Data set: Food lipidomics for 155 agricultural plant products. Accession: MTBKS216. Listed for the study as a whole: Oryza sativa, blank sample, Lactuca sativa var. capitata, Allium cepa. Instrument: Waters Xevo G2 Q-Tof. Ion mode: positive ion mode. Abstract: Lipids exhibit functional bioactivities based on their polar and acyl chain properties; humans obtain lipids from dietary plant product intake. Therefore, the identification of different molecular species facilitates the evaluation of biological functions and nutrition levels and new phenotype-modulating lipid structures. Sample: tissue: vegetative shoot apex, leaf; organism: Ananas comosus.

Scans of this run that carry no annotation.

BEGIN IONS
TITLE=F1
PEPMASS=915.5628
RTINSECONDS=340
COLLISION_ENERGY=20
311.286 127
515.235 33
531.236 184
532.232 24
533.255 29
549.233 20
559.227 113
560.221 35
560.256 21
591.259 999
592.161 54
592.262 377
593.243 26
636.258 27
637.265 179
638.250 50
638.274 54
869.554 128
870.533 44
870.559 104
871.567 39
915.561 506
END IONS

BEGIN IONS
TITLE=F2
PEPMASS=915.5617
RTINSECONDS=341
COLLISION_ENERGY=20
477.722 36
521.257 32
531.244 131
532.232 56
533.249 30
559.236 188
560.246 71
591.133 28
591.256 999
592.267 557
593.250 62
593.279 38
595.581 26
637.261 455
638.260 104
638.290 55
869.538 48
869.583 136
870.547 203
870.591 41
871.574 88
915.561 508
END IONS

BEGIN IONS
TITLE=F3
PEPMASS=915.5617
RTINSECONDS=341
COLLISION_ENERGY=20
484.220 37
531.239 317
531.270 63
532.192 26
532.245 150
549.247 48
550.277 28
559.228 176
590.268 37
591.262 999
592.255 417
592.280 158
593.272 92
636.261 100
637.268 291
638.263 94
638.283 38
869.552 76
870.555 79
871.564 29
899.708 30
915.557 885
END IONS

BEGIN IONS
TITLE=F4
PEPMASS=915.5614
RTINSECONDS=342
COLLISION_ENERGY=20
311.285 23
311.297 50
515.247 78
531.229 126
531.257 76
532.229 70
532.258 24
559.239 95
560.253 31
561.240 21
574.494 46
590.248 68
591.254 999
592.217 108
592.262 413
593.256 38
636.263 47
637.260 178
638.267 103
869.558 161
870.548 69
915.567 444
END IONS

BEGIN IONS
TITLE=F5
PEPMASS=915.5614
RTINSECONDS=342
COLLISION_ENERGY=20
311.286 87
519.291 23
531.214 54
531.244 215
532.244 48
533.245 36
559.241 79
560.334 47
560.537 40
591.260 999
592.263 375
593.265 136
594.298 74
636.264 62
637.251 134
638.256 64
638.282 61
869.553 189
870.551 107
871.564 27
915.564 266
END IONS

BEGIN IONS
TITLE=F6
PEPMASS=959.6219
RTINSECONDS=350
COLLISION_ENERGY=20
103.077 15
581.280 12
621.217 18
621.301 154
621.335 34
622.314 48
623.310 10
635.266 10
635.302 57
636.265 11
636.302 27
637.294 16
649.293 18
680.287 29
680.321 98
681.280 58
681.323 358
682.294 65
682.328 96
683.356 13
857.541 20
959.624 999
END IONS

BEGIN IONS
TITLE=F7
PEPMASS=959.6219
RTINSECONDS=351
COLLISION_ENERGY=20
129.053 9
311.303 10
575.275 11
618.513 10
621.301 136
622.314 43
623.300 12
635.238 15
635.293 59
636.264 9
636.294 24
680.284 37
680.322 80
681.265 11
681.331 329
682.331 191
682.406 10
682.576 13
683.319 24
900.611 11
943.036 14
959.623 999
END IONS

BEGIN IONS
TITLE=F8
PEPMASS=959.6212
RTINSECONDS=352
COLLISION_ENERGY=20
103.078 35
111.914 10
409.502 47
545.186 57
608.316 24
621.304 282
622.304 112
623.305 36
635.271 40
635.303 17
636.277 16
636.306 21
680.321 116
681.324 490
681.358 86
682.285 66
682.324 183
682.352 65
683.310 61
683.361 12
688.652 11
959.624 999
END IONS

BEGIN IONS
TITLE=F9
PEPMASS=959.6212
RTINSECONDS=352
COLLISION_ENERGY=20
233.147 9
519.180 10
564.049 8
586.479 10
610.297 9
621.306 194
622.246 21
622.285 20
622.340 16
623.314 8
635.283 86
636.283 18
680.317 144
681.301 205
681.333 385
682.329 175
683.355 26
857.557 15
858.586 17
859.542 9
886.569 17
959.622 999
END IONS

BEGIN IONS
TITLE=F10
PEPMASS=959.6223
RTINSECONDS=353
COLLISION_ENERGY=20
103.074 13
283.259 10
311.300 17
559.226 11
621.303 211
622.300 35
635.258 22
635.292 43
635.333 12
636.268 15
636.300 33
680.186 10
680.321 83
681.321 491
682.324 221
683.340 17
959.630 999
END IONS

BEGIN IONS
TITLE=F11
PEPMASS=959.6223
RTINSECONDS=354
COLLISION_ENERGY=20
311.303 19
497.087 12
546.127 17
621.296 131
622.284 24
622.313 61
635.267 56
636.030 14
636.293 44
649.288 17
677.752 22
680.325 89
681.302 208
681.329 470
682.311 93
682.349 78
683.337 22
815.533 11
885.577 23
885.607 14
886.625 17
959.626 999
END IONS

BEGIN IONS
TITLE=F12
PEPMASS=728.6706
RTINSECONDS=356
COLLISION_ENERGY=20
112.120 69
203.184 78
252.266 206
264.272 568
265.251 182
265.267 66
270.281 158
282.279 999
300.297 271
318.303 63
394.369 73
410.412 124
628.645 72
662.658 61
674.644 73
675.626 122
692.647 547
693.677 85
710.666 828
711.648 462
711.708 65
712.614 125
END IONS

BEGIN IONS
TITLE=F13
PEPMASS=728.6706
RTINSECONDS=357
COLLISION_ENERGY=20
121.099 195
123.120 69
145.106 71
147.114 80
149.142 71
151.147 103
211.194 134
252.268 81
264.274 312
265.251 170
266.277 74
282.282 999
300.292 262
376.382 101
674.659 255
692.653 411
693.650 626
694.673 96
710.653 564
710.682 650
711.676 979
728.677 389
END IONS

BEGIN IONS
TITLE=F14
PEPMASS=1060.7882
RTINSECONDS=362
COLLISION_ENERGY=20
163.064 59
245.231 34
263.227 182
263.244 70
325.103 39
337.276 763
338.278 202
439.369 23
439.416 999
440.412 261
701.621 474
701.652 511
702.648 504
703.629 49
703.660 51
719.640 129
719.676 40
720.655 102
END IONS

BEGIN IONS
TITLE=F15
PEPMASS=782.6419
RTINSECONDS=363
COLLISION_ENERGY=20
109.102 389
119.087 226
121.107 250
123.112 195
135.116 192
151.074 999
151.088 236
152.081 265
163.147 291
171.116 228
175.149 264
177.167 312
184.075 822
189.090 233
189.100 181
191.111 298
203.099 272
203.179 288
215.184 267
287.202 179
325.292 218
747.624 680
END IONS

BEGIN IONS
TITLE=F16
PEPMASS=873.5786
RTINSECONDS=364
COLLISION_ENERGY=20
459.221 24
460.223 34
533.253 538
534.258 476
535.261 89
592.268 276
593.274 999
594.277 813
595.281 187
596.282 47
871.572 621
873.577 736
END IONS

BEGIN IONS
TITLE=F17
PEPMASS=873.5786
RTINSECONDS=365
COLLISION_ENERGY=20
459.218 27
460.225 21
533.253 526
534.258 485
535.259 108
592.267 310
593.274 999
594.278 825
595.282 201
596.285 27
871.570 621
873.577 763
END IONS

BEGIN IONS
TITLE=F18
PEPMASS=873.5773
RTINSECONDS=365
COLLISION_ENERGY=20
459.220 26
460.225 30
533.254 539
534.257 482
535.262 106
592.267 308
593.273 999
594.277 820
595.281 196
596.285 32
871.570 635
873.577 746
END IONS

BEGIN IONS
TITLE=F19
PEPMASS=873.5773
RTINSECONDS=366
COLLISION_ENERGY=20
459.218 23
460.227 34
533.254 543
534.256 476
535.261 101
592.267 302
593.274 999
594.277 843
595.280 206
871.569 659
873.577 720
END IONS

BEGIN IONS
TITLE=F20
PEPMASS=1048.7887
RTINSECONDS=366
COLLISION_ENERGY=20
109.085 33
163.058 86
163.070 40
239.235 85
339.285 631
339.301 671
340.296 184
425.329 47
425.401 999
426.398 354
427.403 37
465.253 315
551.520 57
689.626 405
689.661 441
690.644 656
691.631 89
691.674 34
707.628 67
707.669 141
708.657 36
708.684 83
END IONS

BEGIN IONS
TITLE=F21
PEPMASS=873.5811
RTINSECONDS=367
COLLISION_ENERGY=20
459.215 25
460.223 23
533.255 512
534.258 519
535.261 122
592.267 273
593.274 999
594.279 944
595.282 234
596.289 34
871.573 510
873.578 840
END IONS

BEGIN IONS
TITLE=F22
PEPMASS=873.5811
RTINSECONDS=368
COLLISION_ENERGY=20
459.216 24
460.223 38
461.233 23
533.253 521
534.256 534
535.260 125
592.266 298
593.273 999
594.277 892
595.280 219
596.280 41
871.570 526
873.575 895
END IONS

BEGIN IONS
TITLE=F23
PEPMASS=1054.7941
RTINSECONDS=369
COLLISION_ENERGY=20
109.106 88
121.102 106
133.098 81
135.118 94
261.220 280
263.231 85
305.254 297
333.234 79
335.258 999
336.257 143
337.273 457
338.283 114
389.269 83
423.267 98
439.404 119
595.485 188
597.492 320
598.485 175
613.470 293
615.483 261
739.502 205
1054.796 732
END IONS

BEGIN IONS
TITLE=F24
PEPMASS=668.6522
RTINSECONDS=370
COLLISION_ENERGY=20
136.124 124
219.280 135
253.255 70
264.269 697
264.285 180
265.264 140
265.280 77
282.279 816
283.288 65
300.289 290
318.306 132
368.375 81
368.396 233
370.404 77
632.630 265
633.617 65
650.373 110
650.637 999
650.670 394
651.640 323
651.666 146
668.649 702
END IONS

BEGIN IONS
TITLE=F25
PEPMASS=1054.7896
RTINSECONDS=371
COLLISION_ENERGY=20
121.106 290
157.079 600
195.129 186
243.205 133
261.206 187
261.219 368
263.240 191
311.302 122
335.257 999
335.277 132
337.209 169
337.270 215
337.284 313
595.451 320
595.476 139
597.479 268
599.469 184
613.485 218
615.470 173
616.506 139
685.520 131
1054.802 341
END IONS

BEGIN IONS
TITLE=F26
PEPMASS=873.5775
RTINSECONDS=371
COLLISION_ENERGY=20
460.211 21
461.212 24
533.254 553
534.257 448
535.258 105
592.260 234
592.281 96
593.273 999
594.277 822
595.281 187
596.298 21
871.566 671
873.574 836
END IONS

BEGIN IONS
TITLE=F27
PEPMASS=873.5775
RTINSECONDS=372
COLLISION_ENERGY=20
459.224 22
460.229 21
533.255 502
534.256 466
535.262 92
592.269 242
593.273 999
594.277 833
595.285 182
871.569 578
873.576 787
END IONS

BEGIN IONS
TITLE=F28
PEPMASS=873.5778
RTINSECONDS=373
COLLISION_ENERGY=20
459.220 21
461.228 21
533.253 395
534.256 409
535.263 71
592.265 238
593.273 999
594.277 705
595.286 150
871.572 455
873.569 670
END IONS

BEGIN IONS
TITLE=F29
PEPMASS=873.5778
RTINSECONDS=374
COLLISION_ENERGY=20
533.253 494
534.258 404
535.235 32
535.263 68
592.099 54
592.269 310
593.274 999
594.278 894
595.265 85
595.293 95
598.037 21
871.571 452
873.577 699
END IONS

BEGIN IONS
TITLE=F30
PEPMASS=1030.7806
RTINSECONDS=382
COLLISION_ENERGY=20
108.091 91
149.135 85
161.136 128
239.232 230
261.220 213
313.274 462
315.211 93
333.241 118
335.254 999
336.254 189
336.270 87
383.274 187
384.274 83
388.234 81
401.289 438
574.476 206
595.469 126
596.468 179
613.481 392
614.470 184
614.492 321
1030.785 321
END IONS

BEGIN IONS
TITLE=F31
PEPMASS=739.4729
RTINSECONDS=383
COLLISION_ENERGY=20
177.979 15
191.963 12
193.971 10
244.030 25
244.038 12
246.040 68
246.057 9
260.027 15
260.042 10
262.030 27
263.028 15
314.089 13
314.103 20
315.096 9
365.990 19
381.161 9
720.479 19
721.466 66
722.459 15
737.464 97
737.499 31
739.476 999
END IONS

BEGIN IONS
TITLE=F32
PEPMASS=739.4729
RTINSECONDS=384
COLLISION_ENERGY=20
175.966 15
177.971 10
244.039 23
245.022 28
245.039 14
246.034 22
246.048 31
247.049 9
262.018 6
262.029 21
309.074 7
311.108 7
313.092 13
314.079 29
314.102 16
414.489 10
720.503 6
721.428 6
721.470 8
737.467 31
737.493 38
739.472 999
END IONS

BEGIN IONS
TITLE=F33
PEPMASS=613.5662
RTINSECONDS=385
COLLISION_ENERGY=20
109.103 330
121.100 414
123.123 234
133.103 284
147.121 227
149.132 301
159.119 144
161.135 135
163.152 252
173.130 138
175.147 130
177.168 163
187.148 159
188.160 153
189.166 149
201.164 153
213.168 263
215.183 403
231.215 168
241.186 139
271.235 230
613.572 999
END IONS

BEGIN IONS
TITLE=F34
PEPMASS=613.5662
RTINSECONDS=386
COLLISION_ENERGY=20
107.082 49
107.089 46
109.103 135
121.101 139
123.121 117
133.103 115
135.122 144
147.118 102
149.135 61
159.112 222
163.150 95
175.148 70
185.132 52
187.155 77
189.165 101
201.165 63
203.183 66
227.186 59
243.191 45
256.214 46
325.290 181
613.565 999
END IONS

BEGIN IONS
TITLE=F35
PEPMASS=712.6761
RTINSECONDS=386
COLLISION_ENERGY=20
135.118 81
252.261 124
263.239 83
264.270 203
265.268 138
282.277 650
282.304 94
283.288 274
300.282 135
301.299 128
452.470 110
599.480 124
599.511 266
601.496 84
658.671 60
676.669 188
694.618 265
694.659 999
695.660 266
695.684 350
696.660 100
712.674 566
END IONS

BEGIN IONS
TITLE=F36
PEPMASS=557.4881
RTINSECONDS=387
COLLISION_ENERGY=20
119.046 44
119.057 26
147.045 999
148.050 133
165.053 443
165.064 95
165.813 77
166.057 22
END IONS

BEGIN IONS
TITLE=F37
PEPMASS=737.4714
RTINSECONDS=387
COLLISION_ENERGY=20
191.982 15
193.974 17
243.038 24
244.037 104
246.036 19
246.050 19
260.011 17
260.038 31
262.033 75
263.050 21
311.298 16
312.102 45
325.109 24
357.124 18
375.996 12
586.390 12
719.429 14
719.477 22
721.458 18
721.492 17
722.499 27
737.475 999
END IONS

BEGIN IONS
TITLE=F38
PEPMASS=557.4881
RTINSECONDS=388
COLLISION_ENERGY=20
147.033 154
147.045 999
148.049 96
165.057 377
191.173 32
END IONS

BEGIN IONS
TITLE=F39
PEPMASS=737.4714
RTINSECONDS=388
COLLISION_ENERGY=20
109.063 38
145.110 35
193.973 47
242.016 64
244.020 35
244.039 89
246.035 87
246.045 55
247.051 57
260.034 80
260.067 40
262.023 83
262.045 33
311.273 31
311.294 68
313.288 35
314.094 40
553.412 36
604.356 43
719.473 287
720.483 39
737.480 999
END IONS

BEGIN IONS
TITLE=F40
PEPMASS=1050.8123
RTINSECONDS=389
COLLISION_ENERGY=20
141.022 37
159.030 31
237.229 72
239.229 203
239.241 273
240.240 69
323.261 52
337.254 43
337.270 144
338.280 41
339.280 119
339.294 122
343.206 34
397.254 80
415.267 999
416.273 185
578.522 38
601.519 163
602.501 36
602.534 42
619.534 43
1050.808 218
END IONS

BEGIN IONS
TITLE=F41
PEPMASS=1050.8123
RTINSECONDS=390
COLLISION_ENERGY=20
143.035 25
159.027 37
221.227 29
237.223 54
239.234 470
240.239 42
247.135 24
263.246 31
265.258 28
323.259 35
337.275 150
338.275 27
339.287 131
339.308 37
397.258 120
398.257 26
415.267 999
416.266 229
416.282 126
601.515 133
602.512 32
619.529 54
END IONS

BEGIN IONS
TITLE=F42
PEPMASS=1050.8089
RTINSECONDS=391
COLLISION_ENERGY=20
121.099 26
195.123 51
237.167 41
237.225 103
239.235 433
240.241 48
311.284 61
313.279 43
337.272 68
338.274 65
339.284 105
339.302 126
367.223 28
397.214 38
397.256 170
415.267 999
416.267 207
416.283 61
601.511 97
601.531 36
620.530 27
1050.799 140
END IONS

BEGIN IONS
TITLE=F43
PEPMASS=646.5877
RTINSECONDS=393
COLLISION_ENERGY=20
107.089 124
109.099 148
119.087 205
121.104 355
123.119 223
135.116 187
135.125 72
137.136 130
149.129 999
159.111 336
161.125 76
161.137 231
163.153 130
175.145 70
176.146 81
187.148 75
203.179 112
217.193 140
229.185 117
231.206 121
356.353 96
588.595 96
END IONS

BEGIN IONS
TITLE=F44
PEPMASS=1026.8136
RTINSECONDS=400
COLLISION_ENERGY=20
123.119 44
215.062 50
237.219 55
239.222 51
239.237 321
240.243 74
311.294 91
313.267 120
313.282 103
339.281 144
339.299 55
397.257 135
398.269 47
415.228 40
415.267 999
416.245 69
416.267 139
416.288 80
577.513 188
577.543 39
578.510 93
579.521 39
END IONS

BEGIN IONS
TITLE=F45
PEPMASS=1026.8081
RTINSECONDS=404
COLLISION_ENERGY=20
237.221 94
239.238 470
240.232 41
240.243 56
257.259 32
311.295 39
313.263 77
313.280 280
314.277 53
323.259 46
339.286 150
339.305 130
345.336 89
397.262 89
415.271 999
416.276 321
417.277 82
577.503 216
577.545 37
578.529 192
1008.260 27
1026.812 84
END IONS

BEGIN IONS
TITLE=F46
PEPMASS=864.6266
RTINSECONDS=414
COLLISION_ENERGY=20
109.100 71
112.927 62
163.113 66
168.049 60
195.122 67
206.068 77
236.069 60
243.202 83
264.070 640
266.089 999
320.146 109
361.189 60
384.197 86
389.196 60
468.259 60
470.261 103
504.299 67
577.351 74
635.823 97
672.617 183
814.640 66
864.630 330
END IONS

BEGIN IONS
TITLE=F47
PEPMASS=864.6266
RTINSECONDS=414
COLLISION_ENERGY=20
109.105 90
204.044 78
207.072 61
264.066 999
265.072 103
266.080 306
266.099 48
266.304 76
267.081 43
271.113 47
276.071 50
305.213 48
368.187 70
455.271 54
465.266 49
482.259 68
522.313 80
523.310 45
525.330 44
536.341 112
832.614 83
864.632 457
END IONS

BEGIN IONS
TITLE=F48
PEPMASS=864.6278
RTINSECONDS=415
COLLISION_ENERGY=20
109.100 689
119.095 86
135.117 93
149.134 211
177.165 153
234.057 103
260.109 92
264.060 513
264.076 710
265.066 97
265.078 238
266.074 470
266.084 999
267.095 262
322.153 118
332.144 226
335.259 90
378.238 460
456.258 226
457.288 157
729.532 114
864.620 264
END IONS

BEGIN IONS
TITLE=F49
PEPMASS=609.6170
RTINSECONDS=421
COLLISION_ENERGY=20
109.099 407
121.094 94
121.107 192
135.114 101
143.104 161
149.124 170
153.120 122
153.128 143
163.153 442
167.143 225
181.158 227
219.194 525
219.211 959
219.228 126
220.214 126
237.144 145
237.218 999
238.220 476
239.229 103
255.235 720
265.247 103
265.262 149
END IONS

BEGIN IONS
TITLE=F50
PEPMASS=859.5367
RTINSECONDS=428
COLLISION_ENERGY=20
123.126 7
177.066 7
217.111 7
244.042 11
246.039 33
273.177 20
312.300 15
313.101 8
314.089 10
382.104 20
395.151 9
707.466 15
708.482 32
709.464 40
710.476 21
717.683 11
718.704 14
841.435 9
857.483 16
857.540 80
857.571 19
859.537 999
END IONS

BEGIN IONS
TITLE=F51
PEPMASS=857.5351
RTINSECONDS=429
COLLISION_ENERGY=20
107.959 7
191.115 6
230.019 6
244.041 27
245.038 12
246.033 90
341.193 7
380.097 21
382.090 8
382.111 6
433.204 8
440.051 15
448.144 11
462.230 9
505.771 8
515.230 11
583.361 8
707.485 49
709.466 28
710.446 8
717.666 8
857.534 999
END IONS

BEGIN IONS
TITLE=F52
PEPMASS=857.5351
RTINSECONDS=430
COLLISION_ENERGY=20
106.068 10
147.128 14
159.119 6
191.094 13
191.174 10
231.013 7
246.031 26
312.100 14
367.151 6
382.172 18
447.126 10
515.311 6
534.423 6
623.301 14
707.455 27
707.485 50
708.476 22
709.465 14
709.493 13
718.565 6
761.139 8
857.535 999
END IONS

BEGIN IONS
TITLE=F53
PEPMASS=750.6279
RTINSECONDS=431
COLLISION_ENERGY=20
109.103 499
121.103 226
123.122 201
135.118 359
147.116 290
150.071 165
151.073 999
151.081 637
152.078 207
161.134 262
163.147 237
173.123 160
175.150 277
177.098 178
177.160 155
189.164 304
191.108 672
203.102 247
203.114 439
217.192 245
271.237 163
750.629 815
END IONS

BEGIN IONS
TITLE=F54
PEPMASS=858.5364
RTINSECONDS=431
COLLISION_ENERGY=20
109.097 11
175.980 11
176.983 10
177.104 48
230.016 10
246.021 32
305.812 22
311.103 13
312.101 13
313.102 13
382.089 16
448.098 11
448.138 12
512.101 23
567.358 12
597.310 19
707.464 16
708.454 22
709.462 20
710.459 29
710.496 21
858.535 999
END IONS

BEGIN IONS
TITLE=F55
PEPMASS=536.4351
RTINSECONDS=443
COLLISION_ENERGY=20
107.082 249
119.085 999
121.099 338
131.087 288
133.099 960
145.089 573
147.115 429
156.092 270
157.098 566
158.124 386
159.120 496
171.119 304
173.126 261
193.086 690
197.132 478
199.147 536
208.116 674
210.138 347
267.210 352
333.264 742
444.367 978
444.380 369
END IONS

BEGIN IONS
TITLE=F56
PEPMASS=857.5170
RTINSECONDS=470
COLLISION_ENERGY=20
175.969 11
177.977 7
244.036 11
244.050 11
311.104 7
311.996 15
313.086 10
314.107 20
379.159 23
380.085 7
382.168 10
532.855 6
560.481 13
561.509 10
573.804 9
578.609 13
599.473 11
839.468 7
855.443 11
855.502 59
855.533 65
857.520 999
END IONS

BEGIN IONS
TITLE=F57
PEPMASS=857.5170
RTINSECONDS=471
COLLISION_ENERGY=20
244.017 13
244.040 10
245.032 8
246.027 10
246.044 7
310.008 8
310.022 8
312.028 12
312.111 7
313.097 14
314.098 20
382.166 12
383.185 7
446.139 7
510.976 7
559.546 7
599.519 10
724.839 8
855.321 7
855.360 7
855.518 122
857.518 999
END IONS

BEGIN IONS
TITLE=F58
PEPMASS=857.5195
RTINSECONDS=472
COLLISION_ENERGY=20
175.147 11
177.053 10
234.201 9
242.261 9
243.026 8
244.039 17
246.023 7
246.042 49
310.018 10
312.008 42
312.096 13
314.093 17
314.112 16
378.102 23
379.070 8
840.503 10
840.857 8
854.430 61
854.659 9
855.483 45
855.525 159
857.517 999
END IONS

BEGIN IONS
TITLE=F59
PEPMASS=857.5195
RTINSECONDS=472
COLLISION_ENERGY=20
244.019 11
244.036 32
246.036 72
296.010 7
311.998 18
312.101 12
312.119 6
314.026 6
314.095 24
362.081 7
380.089 6
447.115 12
448.123 9
461.151 10
515.186 10
560.440 6
599.500 6
840.519 11
853.203 11
855.505 124
855.632 7
857.520 999
END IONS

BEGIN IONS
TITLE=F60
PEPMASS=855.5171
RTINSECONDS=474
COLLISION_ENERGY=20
147.119 18
231.024 14
236.263 9
244.034 36
244.054 13
244.807 24
246.037 38
265.261 17
310.004 22
312.006 23
312.024 17
312.098 10
313.113 14
314.091 13
378.158 9
445.118 10
505.549 23
527.279 20
559.472 10
580.270 10
611.747 9
855.518 999
END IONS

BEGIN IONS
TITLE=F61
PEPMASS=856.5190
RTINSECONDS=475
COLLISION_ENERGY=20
189.157 14
244.039 198
245.051 17
246.032 94
271.162 21
310.007 27
311.003 22
311.299 70
312.005 37
314.107 42
377.064 23
425.313 17
477.403 15
514.204 15
621.702 19
651.057 34
669.813 19
689.422 29
716.666 16
821.275 15
853.493 17
856.525 999
END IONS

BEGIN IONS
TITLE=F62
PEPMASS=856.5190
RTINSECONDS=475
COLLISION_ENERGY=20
151.075 23
151.140 25
175.976 37
243.022 53
244.038 211
246.029 30
284.271 29
310.015 21
311.093 19
311.289 51
314.094 45
314.125 21
315.030 19
378.088 32
445.103 18
453.742 19
561.466 24
582.482 17
587.104 35
612.852 19
715.667 52
856.511 999
END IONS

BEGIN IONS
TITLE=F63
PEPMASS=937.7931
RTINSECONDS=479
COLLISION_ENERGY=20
161.137 999
197.228 818
219.169 605
663.592 545
780.269 575
937.787 666
END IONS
